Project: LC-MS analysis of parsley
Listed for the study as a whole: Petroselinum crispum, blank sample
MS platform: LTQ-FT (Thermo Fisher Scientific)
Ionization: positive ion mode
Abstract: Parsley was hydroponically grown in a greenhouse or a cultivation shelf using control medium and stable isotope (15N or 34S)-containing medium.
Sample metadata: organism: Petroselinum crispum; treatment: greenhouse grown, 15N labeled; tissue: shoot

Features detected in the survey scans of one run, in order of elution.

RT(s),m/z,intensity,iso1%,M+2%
2439,221.6221,2.5e4,-,-
2441,562.1768,3.6e4,23,-
2442,757.2193,3.2e4,36,-
2446,442.2485,1.3e5,24,12
2446,221.6224,7.5e4,19,-
2446,147.7504,4.8e4,16,-
2446,447.2225,3.3e4,20,-
2446,221.6249,3.0e4,48,-
2446,434.2021,2.6e4,-,-
2448,349.1260,2.9e4,-,-
2448,650.0368,2.8e4,-,-
2448,391.5794,2.5e4,25,-
2450,374.2205,2.5e4,-,-
2455,673.3048,5.5e4,36,-
2455,311.1700,3.2e4,-,-
2455,139.4172,3.0e4,-,-
2457,209.1227,6.6e4,-,-
2457,345.1544,3.3e4,-,-
2457,635.3490,3.0e4,-,-
2457,526.2455,2.8e4,-,-
2457,794.3447,2.8e4,26,-
2457,680.4069,2.5e4,-,-
2458,473.2957,4.4e4,-,-
2458,526.2375,3.8e4,-,-
2458,581.6292,3.6e4,-,-
2458,650.0575,3.2e4,-,-
2458,489.1452,2.8e4,-,-
2458,480.4794,2.6e4,-,-
2458,613.9411,2.6e4,-,-
2460,383.2096,9.3e4,19,-
2460,209.1230,7.9e4,-,-
2460,139.4173,5.5e4,-,-
2460,423.2022,4.8e4,16,-
2460,209.1252,3.3e4,23,-
2460,348.2017,2.6e4,-,-
2462,498.2548,2.8e4,-,-
2464,473.2592,1.2e5,19,-
2464,581.6193,3.6e4,-,-
2464,526.2286,3.6e4,26,-
2464,650.0424,3.1e4,-,-
